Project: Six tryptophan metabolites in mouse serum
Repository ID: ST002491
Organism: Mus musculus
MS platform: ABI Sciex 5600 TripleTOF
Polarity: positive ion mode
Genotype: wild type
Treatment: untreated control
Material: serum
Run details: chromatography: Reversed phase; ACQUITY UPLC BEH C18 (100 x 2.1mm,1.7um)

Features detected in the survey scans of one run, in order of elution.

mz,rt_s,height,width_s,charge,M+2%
860.6619,727,1.9e2,12,-,-
252.1601,727,1.8e2,12,-,-
172.9771,727,1.5e2,14,-,-
275.1633,729,3.7e2,10,-,-
85.9401,729,1.6e2,36,-,-
304.1759,732,1.6e3,10,-,-
294.2041,732,3.5e2,26,-,-
500.3797,734,1.7e3,21,-,-
329.1889,734,1.6e3,7,-,-
403.2677,734,1.2e3,14,-,-
287.1498,734,5.5e2,19,-,-
483.3537,734,4.5e2,14,-,-
359.2415,737,1.3e3,12,-,-
253.1439,737,1.2e3,12,-,-
398.3116,737,1.1e3,14,-,-
425.3119,737,7.0e2,38,-,-
764.5353,737,5.3e2,12,-,-
413.2661,737,5.2e2,38,-,-
354.2861,737,5.2e2,10,-,-
279.1578,737,4.8e2,59,-,-
443.3414,737,4.3e2,24,-,-
335.2183,737,4.2e2,10,-,-
423.2001,737,3.4e2,17,-,-
223.1698,737,3.0e2,14,-,-
468.3225,737,2.8e2,17,-,-
55.0082,737,2.3e2,57,-,-
392.2292,739,2.0e3,26,-,-
448.2931,739,1.8e3,12,-,-
215.1258,739,1.2e3,31,-,-
451.1736,739,8.3e2,14,-,-
337.2562,739,7.8e2,7,-,-
443.2189,739,5.3e2,19,-,-
329.1602,739,4.0e2,38,-,-
313.1420,739,3.9e2,14,-,-
381.2861,739,3.8e2,19,-,-
429.1940,739,3.8e2,14,-,-
445.2426,739,2.9e2,14,-,-
269.1381,739,2.6e2,17,-,-
552.3292,741,1.5e3,19,-,-
485.2369,741,1.4e3,14,-,-
266.1739,741,8.3e2,17,-,-
313.1628,741,6.9e2,59,-,-
387.1994,741,5.4e2,10,-,-
437.3067,741,3.8e2,29,-,-
469.3343,741,3.4e2,24,-,-
327.1796,741,3.0e2,55,-,-
392.2817,744,1.9e3,14,-,-
524.3059,744,7.5e2,12,-,-
525.3681,746,5.4e2,26,-,-
307.1880,746,4.3e2,31,-,-
281.1385,746,4.3e2,12,-,-
503.3215,748,1.6e3,12,-,-
498.3644,748,1.3e3,12,-,-
542.3914,748,1.2e3,14,1,-
586.4170,748,1.2e3,10,-,-
547.3461,748,1.2e3,14,-,-
459.2936,748,1.0e3,12,-,-
242.1759,748,9.3e2,10,-,-
536.3362,748,9.0e2,24,-,-
630.4428,748,8.9e2,12,-,-
337.2018,748,8.6e2,14,-,-
591.3715,748,8.0e2,14,-,-
558.3180,748,7.3e2,19,-,-
277.1784,748,6.9e2,7,-,-
293.1764,748,5.3e2,10,-,-
299.1472,748,5.1e2,71,-,-
573.3000,748,4.3e2,19,-,-
289.1402,748,3.7e2,19,-,-
211.0945,748,2.4e2,36,-,-
373.2217,751,1.6e3,21,-,-
457.3326,751,1.3e3,26,-,-
454.3376,751,1.1e3,12,-,-
415.2686,751,9.5e2,7,-,-
538.3466,751,7.9e2,21,-,-
335.1854,751,2.6e2,21,-,-
483.3103,753,1.2e3,12,-,-
325.2006,753,8.8e2,48,-,-
253.1796,753,2.9e2,38,-,-
471.3476,756,1.1e3,17,1,-
263.1631,756,7.9e2,19,-,-
518.3231,756,7.5e2,17,-,-
251.1823,756,6.0e2,19,-,-
511.3439,756,4.8e2,17,-,-
431.3840,756,4.6e2,33,-,-
453.3381,756,4.6e2,17,-,-
349.1972,756,4.6e2,38,-,-
498.3267,756,4.0e2,17,-,-
53.0155,756,2.5e2,24,-,-
588.4327,758,2.2e3,10,-,-
632.4585,758,1.4e3,14,1,-
676.4843,758,9.8e2,12,-,-
432.2726,758,7.1e2,17,-,-
681.4371,758,6.7e2,12,-,-
241.1054,758,5.0e2,50,-,-
387.1994,758,3.6e2,12,-,-
413.2964,758,3.3e2,12,-,-
67.0215,758,2.5e2,12,-,-
345.2275,760,1.9e3,10,-,-
544.4057,760,1.8e3,19,1,-
414.3215,760,1.5e3,7,-,-
